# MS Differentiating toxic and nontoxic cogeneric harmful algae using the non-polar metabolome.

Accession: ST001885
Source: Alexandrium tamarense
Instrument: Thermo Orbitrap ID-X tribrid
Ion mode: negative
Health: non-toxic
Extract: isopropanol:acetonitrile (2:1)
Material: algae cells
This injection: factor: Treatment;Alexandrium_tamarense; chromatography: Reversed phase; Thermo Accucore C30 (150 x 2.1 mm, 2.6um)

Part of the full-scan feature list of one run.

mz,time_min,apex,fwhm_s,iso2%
1906.051,5.84,9.9e4,5,-
600.512,5.84,5.6e5,5,28
795.489,5.84,1.0e5,3,-
627.531,5.84,1.0e5,4,-
921.503,5.85,2.3e5,5,-
806.583,5.85,1.3e5,6,-
1042.501,5.85,9.8e4,6,-
748.503,5.86,1.9e5,3,-
1086.518,5.87,1.3e5,6,-
967.509,5.88,3.8e5,6,-
970.528,5.88,2.3e5,12,-
1576.049,5.88,2.1e5,4,80
1957.072,5.88,1.7e5,4,-
156.981,5.89,2.6e5,6,-
816.576,5.89,2.5e5,4,-
248.961,5.89,1.8e5,8,-
1258.006,5.89,1.7e5,3,-
608.526,5.89,1.1e5,5,-
397.889,5.89,1.1e5,7,-
159.975,5.90,5.8e5,7,-
1662.873,5.90,5.1e5,4,54
1123.710,5.90,4.4e5,4,39
680.515,5.90,3.3e5,6,-
1043.597,5.90,1.9e5,9,-
551.517,5.90,1.6e5,7,-
1013.550,5.90,1.6e5,5,-
1566.966,5.90,1.3e5,17,-
988.565,5.90,1.3e5,5,-
1087.522,5.90,1.2e5,4,-
1366.980,5.90,1.1e5,7,-
382.994,5.90,1.1e5,18,-
671.483,5.90,1.0e5,4,-
1002.535,5.92,1.7e5,4,-
836.313,5.92,1.0e5,5,-
699.568,5.93,2.6e5,4,-
170.833,5.93,1.3e5,6,-
587.013,5.93,9.8e4,52,-
1368.732,5.94,3.9e5,4,34
1000.574,5.94,2.9e5,10,34
1382.750,5.94,2.0e5,4,34
672.870,5.94,1.9e5,3,-
1012.538,5.94,1.1e5,2,-
707.528,5.94,1.0e5,2,-
1848.044,5.95,1.0e5,4,-
997.555,5.96,5.6e5,5,28
912.504,5.96,3.2e5,4,-
273.017,5.96,1.4e5,45,-
977.490,5.96,2.8e5,6,-
1097.698,5.96,1.9e5,5,-
1109.773,5.96,1.4e5,5,-
1774.009,5.97,1.2e5,3,100
250.995,5.98,1.0e5,22,-
1145.731,5.99,2.8e5,5,24
320.998,5.99,1.0e5,19,-
1252.777,6.00,1.6e5,6,29
953.529,6.01,2.4e5,3,-
844.595,6.01,2.3e5,3,-
809.609,6.01,1.5e5,6,-
308.998,6.02,1.6e5,49,-
1063.563,6.04,2.6e5,5,28
440.998,6.04,1.0e5,48,-
241.011,6.05,1.3e5,14,-
998.577,6.05,1.0e5,6,-
1109.554,6.05,9.8e4,4,-
1441.897,6.06,1.8e5,5,58
259.002,6.07,1.6e5,38,-
212.911,6.07,1.4e5,17,-
373.010,6.08,2.2e5,51,-
355.019,6.08,1.8e5,19,-
387.026,6.08,1.4e5,22,-
593.082,6.08,1.2e5,11,-
1402.734,6.08,1.1e5,4,54
719.594,6.09,2.0e5,6,-
226.995,6.09,1.2e5,33,-
351.008,6.09,1.2e5,18,-
749.499,6.09,1.1e5,7,-
391.001,6.10,1.7e5,21,-
323.013,6.10,1.6e5,23,-
681.512,6.11,2.1e5,5,-
794.554,6.11,1.1e5,5,-
712.483,6.12,1.8e5,6,-
706.541,6.12,1.6e5,4,-
209.004,6.12,1.0e5,18,-
729.541,6.12,1.0e5,3,-
638.553,6.13,5.6e5,4,39
1170.089,6.13,4.8e5,4,26
566.551,6.13,4.3e5,4,-
752.531,6.13,3.4e5,5,-
762.548,6.13,2.8e5,5,-
1142.098,6.13,2.0e5,3,-
637.557,6.13,1.3e5,6,-
826.560,6.13,1.3e5,5,-
883.667,6.13,1.1e5,4,-
300.992,6.13,1.1e5,45,-
702.454,6.13,1.0e5,5,-
744.557,6.14,2.6e5,4,-
712.551,6.14,2.2e5,5,-
730.541,6.14,1.6e5,5,-
808.570,6.14,1.4e5,4,-
860.735,6.14,1.4e5,3,-
1666.962,6.14,1.1e5,50,-
709.574,6.15,1.7e5,4,-
192.989,6.15,1.6e5,40,-
776.563,6.15,1.2e5,4,-
677.545,6.16,4.1e5,8,-
753.534,6.16,1.7e5,6,-
667.563,6.16,1.3e5,6,-
751.535,6.16,1.0e5,5,-
723.535,6.17,6.4e5,7,-
724.539,6.17,6.3e5,7,-
1018.512,6.17,1.9e5,5,-
1332.852,6.17,1.5e5,6,-
1533.123,6.17,1.3e5,3,-
827.565,6.17,1.2e5,6,-
173.436,6.18,1.7e5,4,-
1122.702,6.18,1.5e5,5,-
1576.131,6.19,3.9e5,4,74
1028.561,6.19,3.1e5,4,-
173.435,6.19,2.1e5,13,-
997.582,6.19,1.7e5,4,-
698.381,6.19,1.5e5,4,-
600.532,6.19,1.3e5,7,-
1259.749,6.19,1.2e5,6,-
1431.879,6.19,1.2e5,4,60
1108.588,6.19,1.1e5,5,-
1147.546,6.20,2.9e5,6,54
1004.543,6.20,2.2e5,7,-
696.578,6.20,1.7e5,4,-
174.956,6.20,1.6e5,51,-
1045.700,6.20,1.2e5,5,-
1265.672,6.20,1.1e5,4,47
1954.150,6.20,1.1e5,4,-
1144.574,6.20,1.1e5,6,-
1121.698,6.21,1.7e5,6,-
1161.562,6.21,1.2e5,4,-
1111.497,6.21,1.2e5,3,-
1396.766,6.21,6.3e5,5,39
1001.543,6.21,6.0e5,5,35
1418.748,6.21,2.9e5,5,25
599.529,6.21,2.0e5,7,-
810.556,6.21,1.1e5,4,-
1111.565,6.21,1.1e5,5,-
1215.534,6.21,1.1e5,6,-
1207.584,6.21,1.0e5,3,-
1097.731,6.22,3.7e5,4,35
927.550,6.22,2.4e5,4,-
1123.554,6.22,1.4e5,5,-
1057.613,6.22,1.3e5,4,-
1143.571,6.22,1.2e5,6,-
775.515,6.22,1.1e5,3,-
933.683,6.23,3.2e5,4,24
1848.081,6.23,1.6e5,2,-
370.994,6.23,1.1e5,11,-
242.987,6.23,1.1e5,47,-
716.584,6.23,9.9e4,6,-
1436.307,6.24,1.2e5,2,-
1003.507,6.24,1.0e5,3,-
1266.793,6.25,4.7e5,4,41
1321.330,6.25,4.1e5,4,108
949.495,6.25,1.6e5,4,-
1366.980,6.25,1.0e5,28,-
1047.682,6.26,5.1e5,5,20
1331.853,6.26,1.5e5,10,-
204.989,6.26,1.5e5,25,-
695.547,6.27,1.5e5,4,-
1322.750,6.27,1.0e5,5,-
996.676,6.28,3.6e5,4,20
1064.664,6.28,9.8e4,4,-
692.340,6.29,2.4e5,4,-
305.023,6.29,9.9e4,9,-
978.464,6.31,1.6e5,4,-
827.514,6.31,1.4e5,4,-
1123.466,6.31,1.0e5,5,-
1101.468,6.32,6.6e5,4,37
992.488,6.32,1.8e5,5,-
979.459,6.32,1.6e5,4,-
1945.977,6.32,1.2e5,4,-
1021.666,6.32,1.0e5,4,-
1929.982,6.33,4.2e5,4,-
1071.473,6.33,2.8e5,4,42
977.462,6.33,2.1e5,4,-
757.543,6.34,3.0e5,6,-
825.531,6.34,2.1e5,5,-
995.576,6.36,3.3e5,5,23
1481.895,6.36,2.2e5,4,48
1381.863,6.36,2.0e5,5,46
447.028,6.36,1.1e5,56,-
335.013,6.36,9.8e4,22,-
1215.734,6.38,1.7e5,4,-
351.008,6.38,1.0e5,7,-
1033.438,6.39,3.1e5,7,29
1348.766,6.39,2.2e5,5,36
1956.066,6.39,1.3e5,3,-
1370.748,6.39,9.9e4,6,-
1031.439,6.40,2.4e5,7,-
1114.815,6.41,1.3e5,3,-
401.005,6.41,1.0e5,11,-
1001.543,6.42,4.7e5,5,42
1028.561,6.42,1.7e5,3,-
437.023,6.42,1.4e5,31,-
1147.546,6.42,1.3e5,4,-
168.836,6.42,9.9e4,6,-
315.007,6.42,9.8e4,54,-
1025.586,6.43,4.4e5,7,-
1071.715,6.43,2.0e5,5,-
833.652,6.43,1.6e5,4,-
173.436,6.43,1.2e5,3,-
1017.773,6.43,1.1e5,6,-
1259.749,6.43,1.0e5,4,-
1316.809,6.44,3.6e5,4,42
1141.686,6.44,2.6e5,6,-
1329.844,6.44,2.3e5,5,-
815.626,6.44,1.4e5,4,-
467.014,6.44,1.1e5,25,-
435.007,6.44,9.9e4,57,-
1361.963,6.45,3.5e5,3,41
1307.848,6.45,5.8e5,4,42
1210.006,6.45,4.3e5,3,31
983.540,6.45,3.8e5,2,-
1026.589,6.45,3.2e5,7,-
953.530,6.45,2.8e5,2,-
969.524,6.45,2.3e5,6,-
724.503,6.45,1.8e5,4,-
1078.719,6.45,1.6e5,2,-
1143.699,6.45,1.4e5,3,-
673.526,6.45,1.4e5,4,-
1475.865,6.45,1.0e5,4,-
612.557,6.45,1.0e5,6,-
1407.879,6.46,5.9e5,4,55
719.532,6.46,5.1e5,3,-
975.682,6.46,2.5e5,3,-
1174.620,6.46,2.4e5,4,-
1467.948,6.46,1.4e5,3,-
170.833,6.46,1.3e5,6,-
1117.805,6.46,1.1e5,6,-
609.017,6.46,9.9e4,8,-
1520.105,6.47,2.7e5,3,68
1169.919,6.47,2.6e5,4,25
1242.793,6.47,2.1e5,4,28
927.469,6.47,1.8e5,4,-
173.435,6.47,1.4e5,7,-
1036.603,6.47,1.3e5,3,-
1523.901,6.47,1.2e5,3,-
709.562,6.47,1.1e5,11,-
1375.835,6.47,1.0e5,3,-
719.583,6.48,3.6e5,3,-
1236.021,6.48,3.6e5,3,40
1115.703,6.48,1.9e5,5,-
593.082,6.48,1.2e5,12,-
433.012,6.48,1.1e5,13,-
485.005,6.48,1.1e5,25,-
629.491,6.48,1.0e5,2,-
337.029,6.48,1.0e5,50,-
1001.506,6.49,5.2e5,5,55
543.504,6.49,5.1e5,3,24
755.539,6.49,2.4e5,3,-
1262.037,6.49,2.4e5,3,-
830.621,6.49,2.2e5,3,-
977.640,6.49,1.8e5,3,-
639.520,6.49,1.8e5,3,-
710.594,6.49,1.7e5,4,-
1028.605,6.49,1.5e5,3,-
570.521,6.49,1.2e5,3,-
745.599,6.49,1.1e5,4,-
533.006,6.49,1.1e5,17,-
743.677,6.49,1.1e5,4,-
333.018,6.49,9.9e4,20,-
751.515,6.50,6.1e5,4,-
293.176,6.50,4.6e5,11,-
809.575,6.50,3.7e5,5,-
1062.065,6.50,3.3e5,3,-
248.961,6.50,2.8e5,4,-
667.509,6.50,2.5e5,4,-
1073.730,6.50,1.8e5,3,-
723.578,6.50,1.7e5,4,-
765.568,6.50,1.7e5,4,-
1381.862,6.50,1.3e5,3,-
750.519,6.50,1.2e5,5,-
944.614,6.50,1.1e5,3,-
875.678,6.51,6.4e5,4,17
955.545,6.51,2.8e5,4,24
276.992,6.51,1.5e5,4,-
808.578,6.51,1.1e5,6,-
359.065,6.51,1.0e5,10,-
299.099,6.52,6.3e5,13,-
775.646,6.52,2.7e5,4,-
1331.847,6.52,2.7e5,3,30
621.518,6.52,2.4e5,3,-
596.562,6.52,1.6e5,3,-
709.543,6.52,1.4e5,3,-
479.091,6.52,1.3e5,8,-
1481.894,6.52,1.2e5,3,-
1152.716,6.52,1.2e5,3,-
339.008,6.52,1.0e5,11,-
623.573,6.53,5.2e5,4,-
1084.729,6.53,4.9e5,3,29
877.608,6.53,4.8e5,4,18
961.638,6.53,3.6e5,3,22
345.104,6.53,3.0e5,13,-
405.071,6.53,1.9e5,6,-
715.573,6.53,1.6e5,3,-
1006.713,6.53,1.5e5,3,-
1099.713,6.53,1.5e5,3,-
451.039,6.53,1.4e5,14,-
465.018,6.53,1.2e5,21,-
449.023,6.53,1.2e5,16,-
433.048,6.53,1.0e5,11,-
665.042,6.53,1.0e5,27,-
907.602,6.54,2.1e5,4,34
675.666,6.54,1.5e5,4,-
521.138,6.55,1.1e5,11,-
876.380,6.56,3.9e5,4,-
925.693,6.56,3.8e5,4,-
1268.809,6.57,2.5e5,4,42
1358.747,6.57,1.8e5,5,42
1165.718,6.57,5.3e5,4,37
1131.820,6.57,1.3e5,4,-
942.705,6.57,1.1e5,3,-
1075.745,6.57,1.1e5,4,-
1049.697,6.58,1.8e5,4,-
1233.707,6.58,1.2e5,3,-
1071.715,6.61,6.2e5,4,-
1355.895,6.61,1.2e5,4,-
737.594,6.62,2.0e5,8,-
1423.885,6.62,2.0e5,4,-
1025.698,6.62,1.9e5,3,-
159.975,6.62,1.7e5,3,-
1324.766,6.62,1.5e5,3,-
1051.709,6.62,1.2e5,3,-
726.625,6.62,1.1e5,3,-
1025.587,6.63,4.2e5,4,27
1023.715,6.63,3.9e5,3,-
969.524,6.63,3.5e5,3,-
930.705,6.63,3.2e5,3,-
1240.920,6.63,2.1e5,4,-
467.448,6.63,1.4e5,5,-
1021.592,6.63,1.2e5,2,-
953.529,6.63,1.1e5,3,-
170.833,6.64,3.5e5,2,-
1604.903,6.64,3.4e5,3,67
1169.919,6.64,3.2e5,3,41
1437.886,6.64,2.8e5,2,34
1028.569,6.64,2.4e5,2,-
1052.492,6.64,2.3e5,3,48
231.932,6.64,1.9e5,9,-
168.836,6.64,1.9e5,3,-
1451.903,6.64,1.5e5,2,36
1053.619,6.64,1.5e5,4,-
685.562,6.64,1.4e5,2,-
172.830,6.64,1.4e5,3,-
1271.815,6.64,1.2e5,3,-
927.697,6.64,1.2e5,2,-
495.479,6.64,1.1e5,16,-
713.557,6.64,1.1e5,3,-
1061.624,6.64,1.1e5,2,-
1149.763,6.65,5.7e5,3,40
674.886,6.65,4.4e5,3,-
1011.607,6.65,3.1e5,3,32
1483.944,6.65,3.0e5,4,57
481.463,6.65,1.8e5,4,-
1281.831,6.65,1.8e5,4,48
1202.653,6.65,1.7e5,2,-
1051.604,6.65,1.3e5,3,-
1294.910,6.65,1.1e5,3,-
1006.600,6.65,1.0e5,3,-
1085.644,6.65,1.0e5,3,-
825.662,6.66,5.2e5,4,19
197.808,6.67,4.8e5,4,-
1079.714,6.68,4.3e5,4,-
195.811,6.68,3.4e5,4,-
1073.697,6.68,1.0e5,4,-
983.540,6.69,3.8e5,2,-
799.646,6.69,2.0e5,4,-
1211.689,6.69,1.3e5,3,-
1307.848,6.69,1.0e5,2,-
975.681,6.69,2.9e5,3,-
1049.731,6.69,2.5e5,3,-
1477.831,6.69,1.2e5,2,-
1335.878,6.70,2.4e5,4,-
1337.885,6.70,1.2e5,2,-
973.735,6.70,1.1e5,3,-
1987.435,6.71,4.3e5,3,85
640.588,6.71,1.6e5,3,-
1182.826,6.72,2.6e5,4,29
353.004,6.72,1.1e5,7,-
897.687,6.73,1.4e5,5,-
1936.429,6.73,1.3e5,3,101
896.697,6.73,1.1e5,2,-
1045.804,6.74,4.3e5,4,25
705.576,6.74,4.2e5,3,-
896.684,6.74,1.2e5,3,-
856.689,6.75,2.4e5,4,-
797.609,6.75,1.0e5,3,-
1003.713,6.76,3.7e5,3,24
903.636,6.76,2.2e5,3,-
1045.532,6.76,1.7e5,3,39
469.030,6.76,1.4e5,6,-
1092.695,6.76,1.4e5,5,-
1245.826,6.76,1.3e5,3,-
551.034,6.76,1.2e5,20,-
